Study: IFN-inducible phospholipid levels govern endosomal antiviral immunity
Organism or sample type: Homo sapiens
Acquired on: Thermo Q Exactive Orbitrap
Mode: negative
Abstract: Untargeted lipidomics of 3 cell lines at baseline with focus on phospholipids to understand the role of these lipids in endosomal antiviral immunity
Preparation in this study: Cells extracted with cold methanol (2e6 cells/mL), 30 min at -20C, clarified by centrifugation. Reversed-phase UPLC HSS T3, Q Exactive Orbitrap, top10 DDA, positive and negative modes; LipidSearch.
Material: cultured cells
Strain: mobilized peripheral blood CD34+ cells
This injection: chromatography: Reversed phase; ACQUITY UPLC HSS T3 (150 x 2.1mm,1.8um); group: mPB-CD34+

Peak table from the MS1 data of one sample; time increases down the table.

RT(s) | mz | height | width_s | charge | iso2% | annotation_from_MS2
71 | 544.942 | 2.5e5 | 7 | - | - |
71 | 850.932 | 2.0e5 | 9 | - | - |
71 | 606.965 | 1.3e5 | 5 | - | - |
72 | 364.962 | 2.1e6 | 11 | - | - |
72 | 432.950 | 7.9e5 | 12 | - | - |
72 | 514.953 | 6.9e5 | 10 | - | - |
72 | 508.987 | 5.6e5 | 10 | - | - |
72 | 754.999 | 4.7e5 | 9 | - | - |
72 | 596.954 | 4.2e5 | 10 | - | - |
72 | 426.983 | 4.2e5 | 9 | - | - |
72 | 200.954 | 4.0e5 | 13 | - | - |
72 | 344.980 | 3.5e5 | 7 | - | - |
72 | 462.940 | 2.7e5 | 5 | - | - |
72 | 194.988 | 2.6e5 | 12 | - | - |
72 | 380.936 | 2.5e5 | 8 | - | - |
72 | 574.995 | 2.2e5 | 5 | - | - |
72 | 688.968 | 2.2e5 | 7 | - | - |
72 | 536.936 | 2.1e5 | 5 | - | - |
72 | 686.927 | 2.0e5 | 9 | - | - |
72 | 509.023 | 2.0e5 | 4 | - | - |
72 | 604.923 | 1.8e5 | 4 | - | - |
72 | 716.915 | 1.8e5 | 5 | - | - |
72 | 642.983 | 1.7e5 | 4 | - | - |
72 | 530.927 | 1.7e5 | 5 | - | - |
72 | 560.979 | 1.7e5 | 5 | - | - |
72 | 612.930 | 1.6e5 | 4 | - | - |
72 | 158.975 | 1.6e5 | 5 | - | - |
72 | 576.975 | 1.5e5 | 4 | - | - |
72 | 374.970 | 1.4e5 | 4 | - | - |
72 | 658.979 | 1.3e5 | 5 | - | - |
72 | 492.992 | 1.3e5 | 5 | - | - |
72 | 524.961 | 1.3e5 | 4 | - | - |
72 | 506.903 | 1.2e5 | 4 | - | - |
72 | 588.906 | 1.1e5 | 4 | - | - |
72 | 283.962 | 1.0e5 | 5 | - | - |
73 | 178.972 | 1.4e6 | 9 | - | - |
73 | 268.943 | 1.1e6 | 9 | - | - |
73 | 350.946 | 9.8e5 | 8 | - | - |
73 | 345.017 | 3.1e5 | 5 | - | - |
73 | 298.933 | 3.0e5 | 8 | - | - |
73 | 427.020 | 2.9e5 | 7 | - | - |
73 | 418.934 | 2.7e5 | 4 | - | - |
73 | 336.931 | 2.4e5 | 7 | - | - |
73 | 500.937 | 2.4e5 | 10 | - | - |
73 | 413.004 | 2.4e5 | 4 | - | - |
73 | 331.001 | 2.3e5 | 5 | - | - |
73 | 262.977 | 1.9e5 | 7 | - | - |
73 | 366.920 | 1.7e5 | 5 | - | - |
73 | 342.897 | 1.7e5 | 5 | - | - |
73 | 448.924 | 1.5e5 | 5 | - | - |
73 | 284.917 | 1.5e5 | 5 | - | - |
73 | 424.900 | 1.3e5 | 4 | - | - |
73 | 263.013 | 1.3e5 | 5 | - | - |
73 | 396.973 | 1.2e5 | 5 | - | - |
73 | 410.884 | 1.0e5 | 5 | - | - |
73 | 522.919 | 1.0e5 | 4 | - | - |
73 | 546.964 | 9.9e4 | 4 | - | - |
73 | 628.968 | 9.5e4 | 4 | - | - |
73 | 492.888 | 8.6e4 | 4 | - | - |
73 | 574.890 | 7.7e4 | 4 | - | - |
73 | 154.928 | 7.1e4 | 7 | - | - |
73 | 466.972 | 6.5e4 | 4 | - | - |
75 | 164.957 | 3.9e5 | 10 | - | - |
75 | 254.927 | 1.9e5 | 7 | - | - |
75 | 246.961 | 1.6e5 | 7 | - | - |
75 | 260.893 | 1.5e5 | 5 | - | - |
75 | 186.939 | 1.2e5 | 7 | - | - |
75 | 181.009 | 1.0e5 | 7 | - | - |
75 | 248.998 | 7.6e4 | 4 | - | - |
75 | 382.957 | 6.1e4 | 4 | - | - |
75 | 404.918 | 5.2e4 | 4 | - | - |
75 | 238.911 | 4.9e4 | 6 | - | - |
76 | 216.929 | 1.3e5 | 7 | - | - |
76 | 198.918 | 6.7e4 | 7 | - | - |
76 | 194.947 | 5.3e4 | 8 | - | - |
76 | 150.067 | 4.6e4 | 6 | - | - |
77 | 338.990 | 4.6e4 | 7 | - | - |
79 | 160.935 | 1.0e5 | 14 | - | - |
79 | 162.893 | 6.7e4 | 8 | - | - |
79 | 160.892 | 5.2e4 | 8 | - | - |
79 | 159.894 | 5.0e4 | 9 | - | - |
79 | 156.894 | 4.2e4 | 8 | - | - |
80 | 203.033 | 1.3e5 | 3 | - | - |
80 | 245.094 | 1.0e5 | 3 | - | - |
80 | 189.017 | 6.9e4 | 4 | - | - |
83 | 168.989 | 1.4e5 | 3 | - | - |
83 | 212.980 | 4.9e4 | 3 | - | - |
90 | 150.067 | 4.7e4 | 23 | - | - |
91 | 243.161 | 1.1e5 | 3 | 1 | - |
102 | 242.177 | 6.1e5 | 3 | 1 | - |
102 | 218.987 | 5.3e4 | 3 | - | - |
124 | 150.067 | 4.2e4 | 9 | - | - |
129 | 201.026 | 1.1e5 | 157 | - | - |
135 | 165.041 | 9.8e4 | 5 | 1 | - |
139 | 268.984 | 1.3e5 | 4 | - | - |
139 | 312.974 | 8.4e4 | 4 | 1 | - |
147 | 150.067 | 4.8e4 | 19 | - | - |
159 | 217.003 | 4.1e5 | 179 | - | - |
161 | 235.974 | 5.7e5 | 176 | 1 | - |
161 | 234.976 | 4.1e5 | 190 | 1 | 40 |
161 | 319.071 | 9.7e4 | 4 | - | - |
161 | 320.068 | 8.4e4 | 4 | - | - |
161 | 225.111 | 7.8e4 | 4 | 1 | - |
161 | 301.098 | 5.1e4 | 4 | 1 | - |
162 | 150.067 | 4.6e4 | 35 | 1 | 15 |
183 | 221.959 | 7.9e4 | 265 | - | - |
188 | 318.981 | 8.1e5 | 3 | 1 | - |
188 | 362.971 | 3.1e5 | 3 | 1 | - |
188 | 296.979 | 5.6e4 | 3 | - | - |
203 | 202.988 | 1.5e5 | 290 | - | - |
203 | 177.968 | 1.2e5 | 271 | - | - |
213 | 394.977 | 4.5e4 | 3 | - | - |
217 | 248.081 | 1.2e5 | 30 | - | - |
218 | 368.978 | 1.0e6 | 3 | 1 | - |
218 | 412.968 | 4.8e5 | 3 | 1 | - |
218 | 346.976 | 5.3e4 | 3 | - | - |
219 | 447.136 | 3.3e5 | 3 | 1 | 3 |
221 | 157.123 | 1.3e5 | 354 | 1 | - |
222 | 497.170 | 8.9e4 | 29 | 1 | - |
241 | 193.087 | 4.2e4 | 7 | 1 | - |
243 | 418.975 | 1.1e5 | 3 | 1 | - |
244 | 462.965 | 7.8e4 | 3 | 1 | - |
248 | 282.209 | 8.6e4 | 77 | - | - | C16H28NO3-
255 | 223.029 | 3.4e5 | 4 | - | - |
255 | 239.060 | 1.8e5 | 4 | - | - |
255 | 224.028 | 4.5e4 | 4 | - | - |
265 | 171.139 | 6.1e4 | 112 | 1 | - |
278 | 211.134 | 7.9e4 | 3 | 1 | - |
282 | 401.304 | 4.2e4 | 4 | 1 | - |
290 | 265.149 | 4.4e7 | 5 | 1 | 4 |
290 | 297.154 | 1.0e6 | 27 | - | - |
290 | 553.287 | 4.2e5 | 5 | - | - |
290 | 350.127 | 4.1e5 | 5 | 1 | - |
290 | 365.074 | 3.1e5 | 5 | 1 | - |
290 | 158.975 | 2.4e5 | 90 | - | - |
290 | 347.152 | 1.8e5 | 5 | 1 | - |
290 | 333.136 | 1.6e5 | 5 | - | - |
290 | 241.192 | 1.4e5 | 5 | - | - |
290 | 200.859 | 6.5e4 | 7 | - | - |
290 | 238.913 | 6.5e4 | 8 | - | - |
290 | 243.900 | 5.8e4 | 5 | - | - |
290 | 216.854 | 5.5e4 | 5 | - | - |
290 | 190.859 | 5.4e4 | 5 | - | - |
290 | 347.189 | 4.8e4 | 5 | - | - |
290 | 316.891 | 4.6e4 | 6 | - | - |
290 | 180.859 | 4.4e4 | 7 | - | - |
290 | 185.155 | 4.3e4 | 576 | 1 | - |
299 | 298.158 | 1.7e5 | 27 | 1 | 5 |
322 | 309.176 | 2.7e5 | 4 | 1 | - |
324 | 279.165 | 7.7e4 | 4 | 1 | - |
332 | 393.173 | 4.6e4 | 18 | - | - |
333 | 396.148 | 7.2e4 | 18 | 1 | - |
334 | 311.170 | 3.8e6 | 18 | 1 | 4 |
337 | 353.202 | 1.9e5 | 3 | 1 | 5 |
345 | 397.228 | 9.1e4 | 4 | 1 | 4 |
350 | 441.255 | 4.5e4 | 5 | 1 | - |
355 | 421.228 | 8.4e4 | 5 | 1 | 5 |
359 | 233.155 | 1.6e5 | 4 | 1 | - |
360 | 293.181 | 3.6e5 | 4 | 1 | 4 |
361 | 199.170 | 1.4e5 | 38 | 1 | - |
367 | 325.185 | 4.8e6 | 13 | 1 | 4 |
367 | 393.173 | 5.6e4 | 13 | 1 | - |
368 | 410.163 | 8.7e4 | 13 | 1 | 5 |
369 | 407.189 | 5.8e4 | 13 | 1 | - |
376 | 498.265 | 4.7e4 | 4 | - | - |
382 | 653.304 | 5.2e4 | 3 | 1 | - |
393 | 337.207 | 1.2e5 | 5 | 1 | - |
395 | 307.196 | 7.3e4 | 5 | 1 | - |
400 | 424.179 | 8.5e4 | 12 | 1 | - |
400 | 407.189 | 5.8e4 | 12 | 1 | - |
400 | 421.205 | 5.7e4 | 11 | 1 | - |
401 | 339.201 | 4.7e6 | 11 | 1 | 4 |
402 | 213.186 | 9.7e4 | 657 | - | - |
408 | 585.346 | 2.1e5 | 4 | 1 | 10 | C34H49O8-
408 | 381.233 | 9.3e4 | 5 | 1 | - |
408 | 648.342 | 8.4e4 | 4 | 1 | - |
412 | 417.212 | 7.5e4 | 19 | 1 | - |
412 | 297.245 | 6.1e4 | 94 | - | - |
416 | 425.260 | 5.1e4 | 5 | 1 | - |
422 | 500.281 | 8.1e4 | 5 | 1 | - |
427 | 351.223 | 6.0e4 | 4 | 1 | - |
429 | 205.160 | 1.3e5 | 5 | 1 | - |
429 | 476.280 | 6.8e4 | 4 | 1 | - | LPE 18:2, C23H44NO7P [M-H]-
429 | 321.212 | 6.2e4 | 4 | 1 | - |
433 | 473.284 | 1.4e5 | 4 | 1 | 7 |
442 | 395.249 | 5.2e4 | 4 | 1 | - |
443 | 299.203 | 6.5e4 | 8 | 1 | - |
444 | 489.280 | 5.6e4 | 4 | 1 | - |
444 | 664.423 | 5.0e4 | 5 | 1 | - |
449 | 439.275 | 4.3e4 | 4 | 1 | - |
458 | 554.348 | 1.0e5 | 5 | 1 | - |
458 | 540.333 | 9.5e4 | 5 | 1 | 8 |
459 | 227.202 | 4.6e5 | 14 | 1 | - |
473 | 580.364 | 6.5e4 | 5 | 1 | - |
473 | 566.349 | 5.6e4 | 5 | 1 | - | LPC 18:1, C26H52NO7P [M+HCOO]-
483 | 478.296 | 1.1e5 | 4 | 1 | - |
483 | 158.975 | 3.1e5 | 186 | - | - |
489 | 253.218 | 4.7e5 | 7 | 1 | - |
489 | 303.234 | 3.6e5 | 5 | 1 | - |
490 | 457.319 | 8.8e4 | 5 | 1 | - |
